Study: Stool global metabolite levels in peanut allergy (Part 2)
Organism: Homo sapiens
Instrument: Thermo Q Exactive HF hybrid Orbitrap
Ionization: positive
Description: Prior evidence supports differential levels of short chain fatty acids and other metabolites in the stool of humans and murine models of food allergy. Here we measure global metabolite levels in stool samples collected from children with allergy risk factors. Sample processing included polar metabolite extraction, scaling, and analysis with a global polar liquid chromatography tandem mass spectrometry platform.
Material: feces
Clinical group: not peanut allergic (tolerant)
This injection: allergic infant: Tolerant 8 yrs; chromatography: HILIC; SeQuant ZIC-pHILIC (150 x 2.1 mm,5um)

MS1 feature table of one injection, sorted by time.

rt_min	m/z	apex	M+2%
5.42	336.166	1.4e5	-
5.42	236.095	1.4e5	-
5.42	278.123	1.3e5	-
5.44	298.127	4.5e5	-
5.44	271.128	3.1e5	-
5.44	388.216	2.8e5	-
5.44	195.123	2.7e5	-
5.44	124.089	1.9e5	-
5.44	237.097	1.9e5	-
5.44	230.139	1.8e5	-
5.44	180.088	1.6e5	-
5.44	221.096	1.6e5	-
5.44	250.128	1.4e5	-
5.44	202.144	1.4e5	-
5.44	300.345	1.3e5	-
5.47	241.154	5.0e5	-
5.47	140.071	4.5e5	-
5.47	240.124	3.5e5	-
5.47	298.130	3.1e5	-
5.47	134.082	2.7e5	-
5.47	170.093	2.1e5	-
5.47	327.153	2.0e5	-
5.47	229.081	2.0e5	-
5.47	316.185	1.8e5	-
5.47	269.150	1.8e5	-
5.47	274.175	1.7e5	-
5.47	81.034	1.7e5	-
5.47	253.154	1.5e5	-
5.47	280.118	1.4e5	-
5.49	165.066	5.4e5	-
5.49	148.097	5.1e5	-
5.49	162.059	2.9e5	-
5.49	388.220	2.8e5	-
5.49	208.100	2.6e5	-
5.49	321.143	2.4e5	-
5.49	288.143	2.2e5	-
5.49	166.073	2.2e5	-
5.49	130.087	2.0e5	-
5.49	143.090	2.0e5	-
5.49	300.154	1.7e5	-
5.49	311.159	1.6e5	-
5.49	286.128	1.6e5	-
5.49	128.050	1.6e5	-
5.49	124.054	1.5e5	-
5.49	183.113	1.4e5	-
5.49	198.096	1.4e5	-
5.52	211.108	8.3e5	-
5.52	226.119	8.0e5	-
5.52	256.119	7.8e5	-
5.52	248.149	7.0e5	-
5.52	216.123	5.8e5	-
5.52	135.102	5.4e5	-
5.52	253.117	4.9e5	-
5.52	241.156	4.5e5	-
5.52	242.114	3.6e5	-
5.52	111.044	2.1e5	-
5.52	117.055	2.0e5	-
5.52	301.176	1.7e5	-
5.52	228.070	1.6e5	-
5.52	99.045	1.5e5	-
5.52	534.274	1.4e5	-
5.52	306.143	1.4e5	-
5.54	238.108	4.5e5	-
5.54	125.037	3.9e5	-
5.54	140.071	3.0e5	-
5.54	138.055	2.4e5	-
5.54	187.127	1.9e5	-
5.54	257.151	1.8e5	-
5.54	183.102	1.7e5	-
5.54	169.069	1.5e5	-
5.54	315.096	1.3e5	-
5.57	227.103	8.5e5	-
5.57	224.092	5.3e5	-
5.57	241.118	4.4e5	-
5.57	204.124	4.2e5	-
5.57	253.119	4.1e5	-
5.57	271.130	3.8e5	-
5.57	393.175	3.8e5	-
5.57	206.085	3.7e5	-
5.57	219.134	3.5e5	-
5.57	241.090	2.9e5	-
5.57	371.193	2.7e5	-
5.57	247.128	2.4e5	-
5.57	221.096	2.3e5	-
5.57	260.150	2.1e5	-
5.57	209.093	1.9e5	-
5.57	229.083	1.9e5	-
5.57	231.107	1.9e5	-
5.57	300.144	1.9e5	-
5.57	258.097	1.5e5	-
5.57	217.107	1.3e5	-
5.57	379.138	1.3e5	-
5.59	279.136	7.1e5	-
5.59	248.150	6.0e5	-
5.59	144.983	3.2e5	-
5.59	192.113	2.8e5	-
5.59	230.139	2.1e5	-
5.59	461.226	1.9e5	-
5.59	227.128	1.6e5	-
5.59	245.101	1.4e5	-
